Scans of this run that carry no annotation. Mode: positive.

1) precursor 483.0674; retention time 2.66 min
128.0688=364
137.0604=419
156.0710=459
205.0705=378
228.8971=702
271.0934=378
274.1192=527
300.9599=770
307.8372=378
315.1285=999
351.1385=283
351.1720=662
399.2022=810
400.1808=419
423.1875=486
431.0379=486
464.7551=149
465.4761=189

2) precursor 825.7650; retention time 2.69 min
320.0888=942
360.8812=811
509.0285=528
539.1636=509
557.9492=811
569.8660=904
581.9327=509
655.0309=773
669.6204=773
690.9609=641
705.8690=697
707.0007=565
710.0198=622
719.1474=754
720.4073=622
744.5509=867
770.2148=565
774.9381=885
804.1622=584
822.0123=528
822.4744=999
823.2393=490

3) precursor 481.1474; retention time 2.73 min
151.0828=848
157.8236=678
258.0863=848
266.0944=961
277.8813=641
282.2870=811
329.1339=641
383.8245=811
386.2179=961
386.8908=528
387.2001=641
393.1311=528
421.9281=811
423.3680=773
434.8266=716
437.8983=886
441.1940=622
463.1911=716
469.7018=961
474.7610=999
478.1184=886
479.1732=678

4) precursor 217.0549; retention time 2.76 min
126.9750=999
127.9995=532
148.0992=774
157.0571=645
162.9998=548
173.0816=612
174.9979=661
177.9531=500
181.9623=693
189.9255=435

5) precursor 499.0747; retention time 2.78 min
125.0629=636
132.9266=515
160.9991=757
222.0848=560
226.9536=651
229.9189=666
230.8551=666
257.1473=500
305.0055=333
314.8770=500
346.8638=515
347.0157=606
356.1040=590
364.9372=545
375.9592=999
379.1761=590
383.2593=439
465.0471=454
483.2705=484
497.1833=469
497.2270=454
499.0752=711

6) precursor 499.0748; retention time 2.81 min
133.0275=582
151.0412=716
154.0764=383
167.9113=666
211.0605=532
280.1379=616
298.1497=716
304.1303=566
313.1879=483
321.1398=582
349.0015=683
399.3971=716
413.2384=649
439.1314=632
439.2231=383
441.7957=399
443.2482=283
461.2870=532
480.4835=999
481.7580=699
497.1832=532
497.2320=399

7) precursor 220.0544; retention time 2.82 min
103.0558=857
104.0622=918
131.0065=449
159.0708=387
173.0710=857
177.0437=816
178.9285=999
201.0894=816
213.9350=918

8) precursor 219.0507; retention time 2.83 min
105.9196=253
111.0465=218
132.0036=276
141.0938=281
144.0875=350
159.9705=224
164.8927=178
169.1046=241
176.9855=264
177.0090=218
178.9072=178
190.1010=230
203.0411=241
217.1034=999
217.2482=80

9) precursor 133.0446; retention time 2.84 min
104.0480=853
105.9462=999
113.9648=828
115.9558=901
116.0351=828

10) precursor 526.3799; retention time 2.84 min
124.0392=614
157.0695=815
177.0940=707
181.0481=584
186.0623=753
211.8476=522
219.1026=707
243.1440=522
259.0140=599
266.1299=553
295.1681=676
304.1269=768
314.9934=968
343.1049=707
365.2451=614
415.2796=614
469.1841=569
470.8839=569
493.0699=784
510.1063=999
519.0164=799
523.2499=692

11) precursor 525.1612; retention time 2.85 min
154.0664=843
181.0480=765
203.9209=625
210.9593=500
219.1001=999
219.9547=625
220.1095=858
225.0658=562
227.9106=562
237.1066=671
245.0620=687
259.0747=687
285.8450=609
296.8008=687
322.1388=781
343.1011=531
350.0467=703
364.9863=593
369.2488=531
369.4476=687
437.0280=952
490.4838=843

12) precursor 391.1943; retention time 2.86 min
149.0241=999
149.0498=326
163.9359=445
187.7788=380
192.0344=771
211.1356=467
233.0429=456
259.0555=521
302.9549=489
305.1200=456
325.1552=348
331.1799=315
337.1050=391
342.9058=434
342.9648=489
345.0499=815
347.1901=402
347.9798=434
349.1649=358
352.9341=413
371.1362=380
389.1202=706

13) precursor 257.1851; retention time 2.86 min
121.1004=461
123.0483=960
124.9538=96
141.0228=250
195.0990=711
196.9991=865
219.2237=923
223.0494=538
227.7845=596
238.9978=865
239.1635=999
241.0046=942
241.1868=807

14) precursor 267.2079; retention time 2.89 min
96.9282=999
106.0034=603
131.0040=773
136.0148=94
147.1174=792
166.9790=565
175.0713=811
178.0803=188
183.9996=811
265.1405=735
265.1632=377

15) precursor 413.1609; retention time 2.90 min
184.9860=490
197.8657=763
211.0024=763
244.0442=944
291.9323=890
295.1916=817
296.8109=654
297.2292=781
301.1314=854
320.0882=835
336.1628=690
337.9893=781
341.1868=472
345.1383=527
352.9824=581
355.6867=327
365.0848=672
371.2125=418
388.2140=490
388.2767=999
389.2183=635
411.3429=454

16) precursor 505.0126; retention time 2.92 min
211.8962=626
283.0856=762
325.3209=779
366.9535=525
382.8682=796
405.7318=592
410.9106=474
412.8737=796
413.2696=372
416.0371=677
420.2158=626
426.8456=508
432.0991=711
442.9747=660
450.8366=999
462.2436=711
467.8692=745
483.9997=745
493.1563=626
502.1189=728
503.1494=542
503.1985=508

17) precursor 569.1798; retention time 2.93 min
181.0545=999
194.1575=87
212.9344=565
232.1017=550
237.0111=637
249.1078=593
267.1006=622
301.9645=608
319.9668=304
325.2599=391
415.8707=449
432.9143=579
446.9454=492
449.0386=477
455.9974=550
483.8816=434
490.9631=752
501.1740=159
501.2408=492
511.1750=521
537.0018=477
539.1064=521

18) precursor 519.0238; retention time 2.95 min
144.0560=999
193.9800=758
262.0096=925
297.1154=666
297.1395=648
300.9003=666
303.7512=462
327.0097=777
341.1935=610
351.1932=740
371.9751=500
415.2903=722
415.3187=426
429.2289=648
431.2348=592
432.9141=832
453.9513=796
480.4862=906
496.1393=777
497.8827=500
498.4774=851
517.3115=629

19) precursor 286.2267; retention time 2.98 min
97.1024=660
120.0274=762
143.1071=914
144.1038=897
145.0632=677
181.0475=660
193.9967=863
211.0917=609
225.1189=999
225.2175=796
235.1369=745
238.0291=457
244.0407=592
268.7486=102
270.0517=457
282.8579=542
284.1244=491
284.1780=389
284.3323=677

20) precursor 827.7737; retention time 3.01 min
216.2105=213
279.0092=236
413.2534=218
427.9027=173
451.9061=159
475.0714=182
503.0288=159
576.9302=159
613.7716=177
638.1447=168
677.0327=150
679.3749=168
693.9484=150
697.9694=200
698.9371=168
720.1272=227
737.1158=173
754.3682=213
761.7863=150
811.1434=182
825.9621=999
826.0994=263

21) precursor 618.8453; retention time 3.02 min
167.0378=914
265.0849=786
301.1525=723
320.1768=829
330.1262=935
389.1196=680
426.2209=850
478.8696=999
489.0822=999
504.2658=872
508.2415=786
513.9365=935
536.3195=829
537.4167=744
545.2129=850
546.6542=935
555.0886=893
581.0671=744
584.3430=723
600.3337=829
616.1303=829
618.8449=808

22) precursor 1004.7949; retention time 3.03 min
328.0614=132
475.0324=160
504.1183=160
539.9291=165
541.2245=169
542.9479=201
544.1356=189
583.2036=160
718.0995=180
762.9456=132
774.5479=165
796.8577=144
819.2734=136
910.1238=144
924.8542=229
935.1519=136
943.9904=999
944.0938=144
944.9933=485
945.7759=152
962.6915=205
1000.3242=144

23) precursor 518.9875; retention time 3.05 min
95.9373=362
129.1022=396
132.1130=448
152.0698=439
174.0273=474
199.1269=379
228.9085=336
240.9762=474
259.1382=422
271.1582=370
283.0555=379
298.1386=370
320.9362=448
401.2073=474
413.9009=379
426.0278=396
491.0733=422
498.4337=414
498.4870=439
513.5306=585
513.6794=465
517.3019=999

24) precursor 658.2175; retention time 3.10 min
167.0687=396
193.0473=654
235.9432=86
264.7595=86
267.1512=500
271.1844=551
297.2391=586
305.8600=138
355.0373=500
380.8351=568
394.4604=775
397.1245=775
416.9630=482
556.8575=534
565.0057=551
577.8627=706
590.4388=706
601.9145=689
605.1750=861
617.9196=431
646.9160=999
647.6552=568

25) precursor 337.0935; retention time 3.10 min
127.9833=230
192.9229=589
208.8457=448
222.0959=487
227.0967=410
246.9871=589
257.2486=179
263.1028=77
272.9337=448
276.1582=666
289.1507=756
293.1196=538
321.0497=154
321.1282=512
329.1796=999
329.6889=717
331.1139=307
334.7191=435

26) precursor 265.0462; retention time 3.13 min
104.0742=711
117.0811=643
127.0532=643
128.0622=779
173.0563=728
175.0425=728
177.9686=948
187.1329=745
203.0719=999
205.0894=982
206.0859=830
223.0937=576
235.0976=745
263.1353=390

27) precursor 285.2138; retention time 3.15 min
103.0799=768
113.0578=500
127.1474=749
131.0085=730
163.1570=903
183.0479=403
208.2109=942
215.0625=692
216.9957=807
225.0446=672
229.2099=788
237.2166=999
239.0406=211
241.9721=576
243.2335=711
245.0337=672
253.0787=845
259.0168=211
263.0159=749
283.1167=672
283.1462=595
283.2704=768

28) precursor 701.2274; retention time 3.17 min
108.1343=867
109.8460=622
117.0811=528
164.9794=566
247.9954=924
280.9174=735
293.1132=547
300.9733=660
324.9589=792
335.0764=754
337.9747=528
450.8541=622
491.9297=829
515.1152=999
549.0302=547
552.9302=622
574.8252=622
589.0816=697
609.1762=886
613.9795=566
624.0193=716
662.7421=678

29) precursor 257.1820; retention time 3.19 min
90.8669=603
121.1003=943
138.8570=113
185.0969=603
204.9904=717
205.1215=830
205.2448=264
213.9346=999
219.2260=792
244.1716=509
251.0378=717
255.1277=867
255.1563=565
255.1912=434

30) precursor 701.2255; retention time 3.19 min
146.9749=549
311.1692=764
323.0819=901
353.0196=627
395.2357=705
431.8224=745
445.1639=804
465.1104=607
481.7483=666
482.8582=745
499.0518=941
527.1523=627
539.4720=901
542.9809=999
600.1734=666
604.9749=529
616.7781=647
620.0737=607
659.0333=941
688.7485=764
699.3745=823
701.2256=764

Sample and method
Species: Homo sapiens
Instrument: maXis
Study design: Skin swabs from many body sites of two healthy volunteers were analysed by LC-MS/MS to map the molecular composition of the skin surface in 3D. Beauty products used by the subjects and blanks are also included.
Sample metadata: clinical group: healthy; method: electrospray ionization (positive), C18 reverse phase, maXis Impact; extract: ethanol-water (1:1); material: skin swab
Project: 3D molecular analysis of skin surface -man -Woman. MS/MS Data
